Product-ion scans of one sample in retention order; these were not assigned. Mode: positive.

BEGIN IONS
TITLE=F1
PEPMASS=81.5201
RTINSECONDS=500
76.500 11
76.517 12
79.017 100
79.308 6
79.559 8
END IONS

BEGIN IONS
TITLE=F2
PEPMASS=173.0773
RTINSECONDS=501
90.903 19
110.915 9
128.043 10
130.060 24
131.868 6
131.908 9
131.927 14
131.950 25
132.888 9
133.929 9
140.950 11
148.943 15
149.939 35
150.967 12
154.963 7
155.970 13
160.954 19
167.994 10
173.076 100
END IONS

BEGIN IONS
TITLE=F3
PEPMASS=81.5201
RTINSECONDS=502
76.513 11
79.017 100
79.519 30
END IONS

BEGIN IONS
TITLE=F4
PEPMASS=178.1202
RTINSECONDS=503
97.994 10
98.975 8
102.100 7
118.920 5
119.046 22
122.904 5
135.928 16
136.004 8
137.923 11
153.936 16
155.973 7
159.007 5
161.149 3
163.099 6
167.021 7
178.122 100
END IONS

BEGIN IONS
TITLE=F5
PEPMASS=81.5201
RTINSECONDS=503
76.514 43
79.017 100
END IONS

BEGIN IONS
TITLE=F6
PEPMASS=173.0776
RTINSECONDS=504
109.098 10
125.963 11
126.032 6
130.933 8
130.962 10
131.883 9
131.930 33
131.954 5
132.000 8
132.889 10
133.932 21
148.945 10
149.936 11
149.959 27
150.015 12
150.971 19
153.930 10
153.949 9
154.967 11
155.978 19
158.940 7
173.077 100
END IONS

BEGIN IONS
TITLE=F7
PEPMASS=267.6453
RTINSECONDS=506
84.939 41
89.059 57
104.108 65
118.923 50
121.018 61
125.096 41
136.929 93
137.968 59
140.878 59
177.912 43
180.956 100
180.971 81
184.079 59
184.881 48
186.132 69
203.137 50
207.084 63
211.062 56
221.032 56
228.978 43
243.917 44
252.979 48
END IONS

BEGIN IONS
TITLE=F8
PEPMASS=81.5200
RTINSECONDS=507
76.514 7
79.018 100
END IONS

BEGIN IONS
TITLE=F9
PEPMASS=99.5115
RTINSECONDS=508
79.018 24
79.994 16
83.993 20
84.995 20
87.004 63
88.003 100
97.004 32
END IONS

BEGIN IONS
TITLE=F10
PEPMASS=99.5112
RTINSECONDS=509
75.008 57
86.993 40
87.005 55
88.004 100
88.021 36
97.011 85
98.006 72
END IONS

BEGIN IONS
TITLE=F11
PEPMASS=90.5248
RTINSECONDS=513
77.999 6
78.051 7
78.997 11
79.019 23
87.003 100
87.062 5
88.003 28
88.026 11
89.001 8
END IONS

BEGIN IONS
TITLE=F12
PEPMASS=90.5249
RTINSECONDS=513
77.998 21
78.998 27
79.019 31
79.998 9
87.003 100
88.003 94
88.022 40
89.011 8
END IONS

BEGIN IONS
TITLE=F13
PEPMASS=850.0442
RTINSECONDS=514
159.074 14
175.991 19
177.110 13
319.791 13
320.348 15
339.882 12
398.240 14
459.237 12
482.987 14
487.709 13
491.119 15
565.953 18
572.226 14
601.894 15
609.256 14
625.901 14
628.162 15
636.537 13
711.509 14
805.035 15
808.005 100
850.044 68
END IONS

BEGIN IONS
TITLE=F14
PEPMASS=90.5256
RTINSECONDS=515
77.998 17
78.998 23
79.018 18
83.996 8
87.003 100
88.004 33
88.021 25
END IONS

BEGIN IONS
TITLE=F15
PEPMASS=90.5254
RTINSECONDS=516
77.998 26
78.999 22
82.998 8
87.003 100
88.002 28
88.023 15
89.012 8
END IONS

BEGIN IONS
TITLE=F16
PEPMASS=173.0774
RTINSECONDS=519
86.094 11
100.935 13
130.059 7
131.928 40
132.004 7
132.952 7
133.932 4
144.029 12
149.962 9
155.001 12
156.977 8
162.041 14
167.958 9
169.990 8
170.050 13
173.076 100
END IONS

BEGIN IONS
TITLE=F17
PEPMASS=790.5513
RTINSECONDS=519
126.001 6
136.121 7
184.072 86
185.075 7
339.278 7
449.521 6
603.533 35
604.534 7
605.410 6
605.476 6
605.551 100
606.550 50
649.523 37
650.517 8
726.216 6
778.424 6
786.587 10
787.599 17
787.654 7
788.523 6
788.611 18
790.561 34
END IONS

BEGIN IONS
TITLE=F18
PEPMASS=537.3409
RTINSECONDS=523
127.037 4
136.063 9
161.137 4
242.938 6
321.209 6
332.303 4
371.264 4
372.264 4
396.913 5
403.713 6
406.494 6
410.009 5
411.021 9
412.019 10
461.034 4
465.853 4
471.862 5
474.474 4
490.227 4
508.585 6
512.248 4
537.339 100
END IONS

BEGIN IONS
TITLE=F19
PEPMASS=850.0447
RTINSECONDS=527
83.020 7
173.993 12
184.076 16
267.007 7
312.016 7
332.000 7
419.881 6
432.825 6
471.954 6
565.121 11
603.537 7
655.967 8
696.512 6
771.117 6
780.302 6
807.935 12
807.999 100
808.997 7
810.005 11
846.525 7
848.513 8
850.042 22
END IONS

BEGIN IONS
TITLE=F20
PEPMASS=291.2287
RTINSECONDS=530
84.959 7
121.059 9
166.045 9
168.919 5
192.109 6
206.981 8
227.194 10
230.929 8
242.922 9
248.934 13
252.088 7
268.059 5
273.097 5
273.210 7
279.056 9
289.154 3
291.226 100
END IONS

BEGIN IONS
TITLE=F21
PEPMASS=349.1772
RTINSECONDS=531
122.907 5
123.117 5
133.974 7
135.005 7
149.937 6
184.070 7
189.037 6
204.022 6
209.000 5
224.054 5
224.074 7
228.967 7
230.844 4
252.047 9
306.114 6
308.854 5
325.877 6
336.360 13
339.376 5
343.730 4
347.209 4
349.175 100
END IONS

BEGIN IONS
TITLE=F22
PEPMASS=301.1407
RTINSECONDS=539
80.948 12
84.053 8
131.930 8
150.967 12
160.990 13
174.879 9
200.034 12
206.800 10
209.143 10
213.097 10
217.042 11
218.847 20
218.905 13
220.967 11
223.978 15
228.865 10
246.894 8
247.052 8
276.918 17
283.095 12
289.825 17
301.137 100
END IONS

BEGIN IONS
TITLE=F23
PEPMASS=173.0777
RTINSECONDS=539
110.007 9
125.965 6
128.069 12
131.927 12
132.890 10
133.040 4
133.927 33
149.944 8
149.963 8
154.125 13
155.996 10
164.965 5
167.974 9
173.078 100
END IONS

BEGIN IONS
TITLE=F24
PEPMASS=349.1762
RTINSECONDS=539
77.002 4
117.964 6
136.058 4
168.041 7
175.974 5
178.999 5
181.052 5
183.071 7
196.943 6
217.118 4
228.969 5
247.752 10
253.213 5
256.078 6
264.279 7
281.090 5
284.109 8
306.869 5
313.905 4
330.683 6
347.293 5
349.176 100
END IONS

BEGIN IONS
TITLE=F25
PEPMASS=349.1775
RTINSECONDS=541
136.054 7
139.891 7
139.969 7
163.909 13
173.008 6
217.886 8
220.910 6
236.221 7
237.900 10
266.289 5
274.140 7
274.823 5
290.885 7
291.922 8
298.935 7
306.888 7
307.094 5
309.163 6
335.080 9
347.201 7
347.250 5
349.174 100
END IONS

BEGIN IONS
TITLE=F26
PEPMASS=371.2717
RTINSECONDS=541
114.958 8
136.058 8
146.926 9
184.885 12
197.902 7
198.961 10
257.988 8
262.211 8
280.154 7
284.790 7
284.934 10
284.998 7
311.810 7
321.777 10
330.921 10
337.720 10
351.103 6
355.295 7
362.268 10
369.253 8
369.366 9
371.272 100
END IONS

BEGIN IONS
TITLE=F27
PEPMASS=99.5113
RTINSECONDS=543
77.998 25
78.998 11
79.998 19
83.997 28
87.004 100
88.002 38
88.023 30
89.003 48
90.007 25
97.007 54
97.991 20
98.006 45
END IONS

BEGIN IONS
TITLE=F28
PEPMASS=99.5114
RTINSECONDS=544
78.998 33
87.004 77
88.006 100
89.003 81
89.964 42
90.004 33
92.939 25
96.012 77
97.007 89
97.941 38
97.967 44
97.998 63
END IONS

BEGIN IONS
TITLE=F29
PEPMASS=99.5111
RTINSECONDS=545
77.999 13
87.003 100
88.999 24
96.009 22
97.009 90
98.010 50
END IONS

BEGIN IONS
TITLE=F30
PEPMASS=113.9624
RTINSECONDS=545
90.000 23
90.948 20
93.956 9
113.961 100
END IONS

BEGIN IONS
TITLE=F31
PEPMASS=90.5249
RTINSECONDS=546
77.998 24
78.998 36
79.017 15
83.995 6
87.004 100
88.004 93
88.021 13
88.050 6
88.059 6
89.000 6
END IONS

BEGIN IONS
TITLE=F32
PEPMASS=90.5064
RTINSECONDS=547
77.999 33
78.998 34
79.018 7
82.989 17
83.996 6
87.002 64
88.003 100
89.003 8
END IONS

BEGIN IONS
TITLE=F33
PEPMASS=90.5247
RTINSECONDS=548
77.999 9
78.997 38
79.018 21
82.997 18
86.980 9
87.004 100
88.006 57
END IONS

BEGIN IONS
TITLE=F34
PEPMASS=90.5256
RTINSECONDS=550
77.999 32
78.998 15
79.020 12
82.994 17
87.003 100
88.003 52
89.000 14
END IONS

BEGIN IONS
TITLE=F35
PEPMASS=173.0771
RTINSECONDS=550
92.901 9
100.944 6
125.957 6
131.030 11
131.926 19
133.932 13
149.940 6
150.014 9
150.968 6
151.977 7
155.942 9
159.953 7
173.077 100
END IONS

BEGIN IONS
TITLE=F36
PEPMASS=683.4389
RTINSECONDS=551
155.071 4
155.114 2
193.883 3
214.125 3
243.116 2
244.088 3
247.192 2
292.222 2
300.000 3
341.305 4
373.025 2
415.689 3
435.219 3
455.905 3
539.370 5
595.689 2
597.321 11
598.301 3
599.342 2
628.471 3
681.336 4
683.435 100
END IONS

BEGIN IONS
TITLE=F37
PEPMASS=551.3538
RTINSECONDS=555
89.058 7
184.075 6
188.071 4
342.892 4
366.029 5
393.146 4
410.982 4
461.269 7
488.289 4
494.271 4
498.601 4
501.583 4
504.011 5
519.279 4
526.975 5
527.513 6
527.994 14
528.981 6
538.513 4
540.496 6
548.301 8
551.356 100
END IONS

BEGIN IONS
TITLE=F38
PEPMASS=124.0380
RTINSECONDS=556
78.028 1
89.945 1
94.900 2
113.947 2
115.942 3
115.963 3
124.038 100
END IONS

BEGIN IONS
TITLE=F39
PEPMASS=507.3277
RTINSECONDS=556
156.078 6
192.885 14
243.133 7
244.877 6
257.002 8
258.939 7
281.899 9
288.900 7
313.356 6
339.190 7
348.123 6
353.062 6
371.264 13
373.967 5
419.192 7
446.796 6
447.819 6
458.003 7
462.044 6
493.140 6
505.335 13
507.327 100
END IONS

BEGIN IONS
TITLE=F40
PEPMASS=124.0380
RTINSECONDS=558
75.021 1
90.941 1
99.946 1
102.942 1
112.950 1
113.963 3
115.962 2
116.971 1
121.026 2
124.038 100
END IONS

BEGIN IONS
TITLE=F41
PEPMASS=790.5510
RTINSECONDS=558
125.000 9
184.072 100
185.072 4
265.250 5
339.294 4
421.277 4
604.534 4
605.548 47
606.550 18
649.521 20
650.522 9
651.520 4
786.587 10
787.606 23
788.538 6
788.613 26
790.549 19
END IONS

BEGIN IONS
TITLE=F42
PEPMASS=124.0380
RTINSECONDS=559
78.032 1
83.058 2
106.031 1
113.034 1
113.963 4
115.878 1
115.965 3
116.974 1
124.038 100
END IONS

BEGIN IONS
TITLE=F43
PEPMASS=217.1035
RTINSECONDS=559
116.983 5
132.954 2
133.064 4
133.928 15
134.886 3
135.925 4
140.899 6
147.070 5
151.938 9
152.938 5
153.938 4
173.974 8
179.000 4
182.106 5
191.972 6
194.984 10
210.886 4
217.104 100
END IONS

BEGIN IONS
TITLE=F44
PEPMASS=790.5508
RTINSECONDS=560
125.002 6
184.072 100
265.244 4
339.293 4
341.304 4
603.537 8
605.550 31
606.556 13
607.548 5
649.526 18
650.531 8
786.600 17
787.604 14
788.619 26
790.543 18
END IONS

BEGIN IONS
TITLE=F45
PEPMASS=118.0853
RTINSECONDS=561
94.948 9
118.084 100
END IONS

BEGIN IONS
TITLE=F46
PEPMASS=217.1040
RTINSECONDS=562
80.933 8
98.979 7
120.076 5
132.936 8
133.931 17
133.958 6
135.929 22
142.060 4
148.920 5
150.967 5
151.944 5
153.934 6
155.950 4
167.970 7
174.950 7
176.102 5
176.907 5
176.953 12
192.908 8
192.950 6
215.127 7
217.103 100
END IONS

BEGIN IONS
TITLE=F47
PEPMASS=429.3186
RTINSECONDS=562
197.917 3
213.943 3
215.882 4
254.973 3
261.132 3
264.814 5
275.957 3
309.110 3
319.169 3
331.758 3
351.142 4
359.902 3
381.250 4
383.237 4
388.079 4
402.225 3
407.867 4
408.754 3
411.817 5
426.787 3
427.325 3
429.319 100
END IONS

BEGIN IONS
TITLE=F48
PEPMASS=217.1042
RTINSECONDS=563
116.104 13
133.930 31
133.966 7
134.961 8
135.926 22
151.938 9
169.945 6
170.011 7
172.980 8
174.957 37
174.979 17
176.953 22
184.139 13
192.973 13
194.889 6
194.962 7
194.999 13
200.015 8
217.102 100
END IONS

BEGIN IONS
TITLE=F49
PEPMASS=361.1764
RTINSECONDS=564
111.112 11
136.932 8
139.881 9
141.892 12
156.890 11
184.072 7
189.075 9
209.114 8
233.174 11
240.841 14
267.267 12
286.954 8
291.987 8
296.743 8
301.142 7
308.094 11
320.138 10
321.847 8
324.772 10
342.118 8
354.816 8
361.174 100
END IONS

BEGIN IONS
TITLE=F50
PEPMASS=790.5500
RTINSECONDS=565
125.000 5
184.073 100
185.076 8
341.305 4
603.539 12
604.551 8
605.546 29
606.557 14
649.526 13
650.519 11
786.600 11
787.610 9
788.539 4
788.612 20
790.541 18
END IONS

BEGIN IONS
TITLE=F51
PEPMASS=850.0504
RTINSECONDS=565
148.123 9
173.024 8
185.072 9
213.008 9
273.938 9
319.939 12
369.101 9
453.834 9
457.484 8
563.960 8
582.544 9
594.419 8
608.765 10
627.518 8
675.976 8
705.409 12
709.879 10
807.998 100
808.973 9
809.028 8
846.653 8
850.040 17
END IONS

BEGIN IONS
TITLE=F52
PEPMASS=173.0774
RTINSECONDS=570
83.018 10
86.096 12
86.949 10
90.947 10
102.947 12
121.007 14
130.066 9
130.930 8
132.872 12
132.905 10
149.939 19
150.968 11
151.933 9
152.974 9
158.938 10
173.076 100
END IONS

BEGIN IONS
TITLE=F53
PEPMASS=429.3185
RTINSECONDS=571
128.111 5
152.079 5
197.936 7
202.997 7
241.071 7
252.957 5
258.051 5
289.017 5
311.286 9
359.046 5
360.178 5
370.772 6
384.267 6
386.024 12
386.327 6
389.818 5
393.338 5
398.774 10
400.903 5
413.910 6
427.186 5
429.324 100
END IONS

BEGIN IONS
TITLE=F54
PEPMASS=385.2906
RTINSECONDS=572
84.962 6
118.990 7
123.044 10
133.004 6
150.954 6
204.853 6
219.011 6
227.011 8
251.884 5
254.858 6
282.776 8
285.153 7
298.796 6
319.934 7
323.797 8
325.266 6
337.205 5
362.718 7
365.752 8
382.243 9
383.232 5
385.293 100
END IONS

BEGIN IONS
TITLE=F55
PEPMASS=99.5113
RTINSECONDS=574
77.999 18
78.999 44
82.997 22
83.995 11
87.003 69
88.003 94
90.987 24
92.999 25
96.008 78
97.008 100
98.000 54
END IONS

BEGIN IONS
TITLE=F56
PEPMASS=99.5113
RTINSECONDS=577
77.995 15
78.998 38
87.005 61
88.004 100
97.010 13
END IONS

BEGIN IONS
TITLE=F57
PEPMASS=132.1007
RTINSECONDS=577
86.095 90
91.007 14
101.122 6
112.016 29
120.964 5
121.967 16
132.100 100
END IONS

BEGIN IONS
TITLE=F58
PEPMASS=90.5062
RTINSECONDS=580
77.998 22
78.999 47
87.004 100
88.003 49
88.021 7
89.001 6
END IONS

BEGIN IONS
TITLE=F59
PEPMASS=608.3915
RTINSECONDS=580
109.099 10
155.100 9
173.023 9
195.965 6
223.098 7
267.274 8
278.892 7
305.206 6
406.745 7
425.323 18
442.195 6
456.745 6
467.374 100
468.375 26
469.375 6
481.242 5
548.130 9
564.211 6
591.123 5
591.392 6
605.310 5
608.396 53
END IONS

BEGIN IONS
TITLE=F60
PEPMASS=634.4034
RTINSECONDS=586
110.105 13
117.072 12
125.000 26
174.883 14
184.071 21
225.064 13
229.141 20
265.251 14
384.160 11
437.321 12
474.958 11
493.389 100
494.356 11
494.399 23
502.219 13
593.595 13
611.991 15
616.398 30
616.441 15
617.409 12
631.058 14
634.408 95
END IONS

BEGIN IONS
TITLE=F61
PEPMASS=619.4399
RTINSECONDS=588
107.068 2
109.100 2
156.066 2
184.069 2
188.908 2
236.138 2
312.980 2
318.885 4
350.995 3
389.247 2
455.976 2
488.716 2
524.200 3
532.436 3
539.371 2
556.086 2
558.635 2
598.349 2
598.491 2
616.482 3
617.205 2
619.436 100
END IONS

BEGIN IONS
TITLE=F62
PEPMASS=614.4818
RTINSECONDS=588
133.084 18
134.085 10
155.043 11
157.076 17
177.091 10
177.115 12
268.049 10
276.993 14
280.120 10
285.009 13
356.892 11
415.255 33
449.206 10
469.759 15
508.306 10
534.214 12
537.675 11
542.919 11
553.146 13
571.468 11
584.387 10
614.483 100
END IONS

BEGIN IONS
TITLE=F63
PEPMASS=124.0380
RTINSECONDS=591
80.054 3
82.018 2
93.975 2
96.045 2
101.950 2
113.960 3
115.963 3
116.971 1
124.038 100
END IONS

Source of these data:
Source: Mus musculus
MS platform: maXis
Sample: health: autism spectrum disorder model
Dataset: CalTech murine model autism study 1st set
Tags: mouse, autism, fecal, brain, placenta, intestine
